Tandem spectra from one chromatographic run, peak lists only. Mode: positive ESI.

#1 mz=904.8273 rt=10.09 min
60.0840; 6 | 74.0978; 36 | 75.1031; 8 | 88.1122; 40 | 102.1292; 156 | 601.5125; 6 | 603.5167; 21 | 605.4722; 10 | 605.5525; 10 | 631.4921; 9 |
886.7911; 10 | 904.8210; 1000

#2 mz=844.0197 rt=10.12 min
250.2565; 181 | 544.5340; 1000 | 546.5462; 67 | 546.5677; 534 | 548.4674; 401 | 560.5157; 68 | 563.4802; 203 | 570.5749; 205 | 575.5060; 343 | 601.5072; 350 |
601.5349; 70 | 826.7010; 739 | 826.8349; 616 | 829.7222; 247

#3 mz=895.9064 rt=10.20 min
88.1138; 1000 | 89.1174; 273 | 116.1434; 998 | 117.1455; 161 | 250.2537; 37 | 549.4686; 48 | 550.5017; 54 | 551.4956; 55 | 576.5005; 93 | 578.4966; 56 |
596.5662; 57 | 597.5137; 32 | 598.4930; 38 | 598.5950; 265 | 599.4857; 38 | 599.5007; 126 | 621.5479; 39 | 878.6921; 69 | 878.7288; 268 | 878.7499; 46 |
879.7353; 69 | 881.7635; 138

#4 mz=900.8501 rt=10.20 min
261.2210; 27 | 262.2242; 21 | 263.2351; 36 | 264.2398; 24 | 265.2509; 25 | 339.2882; 33 | 340.2926; 27 | 550.4887; 29 | 551.4938; 20 | 575.4991; 57 |
576.5038; 74 | 577.5076; 77 | 598.4879; 44 | 599.4995; 285 | 600.5038; 791 | 601.5086; 1000 | 602.5187; 836 | 603.5229; 953 | 604.5355; 248 | 605.5382; 272 |
626.5197; 80 | 627.5239; 123 | 628.5324; 24 | 629.5398; 33 | 865.7506; 112 | 882.7590; 38 | 883.7598; 928 | 897.8989; 27

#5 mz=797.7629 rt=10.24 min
495.4394; 42 | 496.4420; 67 | 523.4706; 488 | 524.4748; 1000 | 551.5012; 196 | 552.5074; 454 | 579.5378; 21 | 580.5362; 46

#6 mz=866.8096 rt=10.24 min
59.0609; 43 | 88.1135; 220 | 523.4713; 86 | 524.4582; 65 | 524.4792; 43 | 549.4705; 66 | 550.4832; 176 | 563.4996; 134 | 575.5094; 68 | 577.5131; 68 |
587.5109; 68 | 601.5186; 173 | 623.5135; 94 | 806.6998; 53 | 806.7319; 53 | 866.8019; 1000

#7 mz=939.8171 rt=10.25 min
59.0635; 27 | 854.7228; 1000 | 939.8290; 244

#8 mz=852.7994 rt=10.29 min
239.2401; 22 | 263.2335; 22 | 265.2529; 23 | 549.4882; 48 | 550.4871; 173 | 551.4922; 382 | 552.5002; 609 | 553.5019; 440 | 554.5120; 246 | 555.5151; 177 |
575.5071; 52 | 576.5055; 284 | 577.5090; 672 | 578.5132; 1000 | 579.5177; 706 | 580.5274; 280 | 581.5321; 190 | 604.5266; 43 | 605.5411; 78 | 606.5391; 109 |
607.5451; 87 | 817.7173; 31 | 834.7603; 22 | 835.7598; 36

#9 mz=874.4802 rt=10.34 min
263.2377; 38 | 265.2534; 21 | 313.2751; 20 | 573.4865; 27 | 575.5025; 972 | 577.5181; 860 | 601.5182; 1000 | 603.5339; 132 | 839.7472; 30 | 857.7577; 185 |
871.9843; 21

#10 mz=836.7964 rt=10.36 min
523.4709; 23 | 535.4733; 30 | 537.4879; 707 | 549.4877; 193 | 551.5038; 149 | 563.5040; 1000 | 565.5174; 78 | 577.5194; 582 | 591.5350; 120

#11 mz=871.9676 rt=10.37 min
203.1849; 44 | 261.2278; 43 | 263.2443; 125 | 337.2744; 113 | 523.4602; 106 | 537.4916; 312 | 549.4772; 144 | 550.4950; 108 | 563.5126; 329 | 572.5711; 294 |
573.4779; 516 | 573.5150; 221 | 574.4653; 64 | 574.4893; 691 | 574.5620; 111 | 574.6061; 64 | 575.5101; 793 | 576.4984; 397 | 576.5253; 166 | 589.5228; 187 |
591.5193; 262 | 597.4856; 357 | 598.4960; 527 | 599.5164; 264 | 600.5020; 414 | 600.5245; 75 | 600.6124; 75 | 601.5052; 283 | 601.5275; 198 | 603.5233; 132 |
854.7314; 1000

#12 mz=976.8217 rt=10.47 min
102.0927; 71 | 116.1437; 512 | 117.1434; 95 | 117.1492; 112 | 144.1016; 31 | 144.1389; 10 | 578.5234; 84 | 603.5322; 107 | 629.5518; 110 | 629.5624; 44 |
631.5616; 246 | 631.5778; 66 | 655.5638; 89 | 677.5456; 91 | 976.8240; 1000

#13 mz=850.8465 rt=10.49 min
239.2377; 23 | 549.4871; 135 | 551.5014; 664 | 577.5159; 1000 | 579.5314; 44 | 605.5485; 75 | 833.7553; 21

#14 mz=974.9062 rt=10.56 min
88.1137; 142 | 89.1159; 24 | 102.1286; 7 | 116.1441; 190 | 974.8981; 1000

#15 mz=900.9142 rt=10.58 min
579.5334; 42 | 599.4991; 64 | 601.5163; 1000 | 603.5323; 521 | 605.5450; 21 | 627.5350; 40 | 883.7725; 135

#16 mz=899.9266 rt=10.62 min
263.2373; 20 | 339.2869; 25 | 575.5010; 22 | 576.5009; 31 | 578.5120; 52 | 599.5007; 354 | 600.5035; 655 | 600.6115; 38 | 601.5173; 403 | 602.5184; 1000 |
602.6201; 21 | 603.5311; 93 | 604.5392; 119 | 617.5427; 56 | 625.5271; 36 | 626.5214; 57 | 882.7582; 473

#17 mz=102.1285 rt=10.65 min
57.0741; 8 | 58.0689; 267 | 60.0484; 302 | 60.0847; 111 | 72.0832; 53 | 74.0991; 183 | 84.0821; 7 | 102.1295; 1000

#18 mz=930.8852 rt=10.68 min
579.5264; 29 | 580.5362; 38 | 581.5417; 34 | 600.5055; 48 | 601.5134; 120 | 602.5190; 68 | 603.5320; 526 | 604.5358; 55 | 605.5450; 97 | 606.5522; 76 |
607.5560; 79 | 627.5352; 25 | 628.5363; 85 | 629.5421; 177 | 630.5523; 172 | 631.5623; 1000 | 632.5640; 117 | 633.5704; 184 | 634.5804; 23 | 635.5798; 23 |
656.5677; 40 | 657.5679; 57 | 895.8001; 34 | 913.8123; 244

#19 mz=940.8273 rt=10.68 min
80.0479; 16 | 265.2513; 13 | 269.2215; 10 | 287.2365; 14 | 315.2662; 11 | 339.2804; 7 | 587.5051; 20 | 591.5196; 15 | 593.5572; 22 | 601.5283; 20 |
615.5267; 23 | 617.5400; 18 | 617.5657; 5 | 619.5226; 5 | 619.5591; 124 | 627.5181; 46 | 627.5505; 51 | 639.5345; 13 | 641.5482; 64 | 641.5812; 26 |
642.5692; 5 | 643.5946; 21 | 653.5654; 21 | 655.5496; 16 | 923.7997; 130 | 940.8213; 1000

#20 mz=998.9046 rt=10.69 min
88.1139; 116 | 100.1168; 14 | 687.6227; 36 | 981.8412; 289 | 998.9033; 1000

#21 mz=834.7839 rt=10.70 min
535.5094; 364 | 537.5222; 823 | 547.4723; 90 | 549.4806; 68 | 561.5191; 877 | 563.5374; 467 | 575.5013; 255 | 577.5139; 22 | 589.5575; 308 | 591.5662; 64 |
817.7581; 161 | 834.7805; 1000

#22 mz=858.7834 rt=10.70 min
240.2716; 59 | 561.5128; 24 | 573.4877; 155 | 575.4990; 157 | 601.5167; 1000 | 841.7405; 52 | 858.7747; 672

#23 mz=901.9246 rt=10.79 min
600.5042; 43 | 601.5170; 471 | 602.5205; 1000 | 603.5317; 234 | 604.5366; 504 | 628.5392; 21 | 884.7736; 178

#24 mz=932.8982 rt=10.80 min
265.2514; 20 | 576.5057; 30 | 577.5082; 31 | 601.5163; 118 | 602.5201; 368 | 603.5266; 560 | 604.5354; 487 | 605.5387; 490 | 606.5513; 89 | 607.5547; 89 |
629.5474; 55 | 630.5516; 202 | 631.5596; 471 | 632.5662; 841 | 633.5703; 1000 | 634.5834; 386 | 635.5859; 440 | 658.5822; 39 | 659.5849; 55 | 897.8132; 33 |
915.8251; 244 | 929.8616; 24

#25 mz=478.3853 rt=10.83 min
88.1142; 1000 | 281.0449; 25 | 331.1098; 36 | 355.0674; 102 | 478.3871; 491

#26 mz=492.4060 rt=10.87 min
60.0844; 36 | 88.1126; 41 | 102.1293; 1000 | 363.1768; 35 | 369.0166; 59 | 475.1912; 81 | 475.2935; 54 | 492.4039; 256

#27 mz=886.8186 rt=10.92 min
268.2986; 30 | 573.4935; 24 | 587.5071; 30 | 589.5168; 30 | 601.5167; 1000 | 603.5356; 172 | 629.5455; 186 | 869.7903; 29 | 886.8116; 719

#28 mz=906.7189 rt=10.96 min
549.4857; 29 | 577.5172; 417 | 579.5323; 49 | 605.5470; 1000 | 607.5624; 726 | 633.5796; 461 | 661.6071; 21 | 889.8190; 25

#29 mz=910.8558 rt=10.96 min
266.2612; 7 | 577.5229; 13 | 578.5205; 24 | 579.5232; 44 | 580.5277; 56 | 581.5356; 37 | 582.5474; 6 | 605.5476; 27 | 606.5555; 72 | 606.6509; 7 |
607.5558; 202 | 608.5612; 284 | 609.5613; 260 | 610.5729; 121 | 611.5766; 69 | 625.5137; 7 | 633.5724; 14 | 634.5808; 17 | 635.5894; 42 | 636.5911; 64 |
637.5939; 58 | 893.8417; 10 | 910.8586; 1000

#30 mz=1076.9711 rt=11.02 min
263.2375; 12 | 313.2732; 10 | 495.4467; 8 | 519.4427; 9 | 521.4567; 74 | 523.4689; 371 | 547.4689; 233 | 549.4871; 135 | 551.5029; 104 | 575.5002; 177 |
577.5196; 58 | 603.5319; 11 | 605.5545; 14 | 777.6718; 11 | 777.6929; 15 | 803.7122; 101 | 820.7216; 12 | 831.7384; 14 | 1016.8068; 22 | 1059.9481; 18 |
1076.9673; 1000

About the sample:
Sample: method: positive ion mode; run type: pooled QC
Project: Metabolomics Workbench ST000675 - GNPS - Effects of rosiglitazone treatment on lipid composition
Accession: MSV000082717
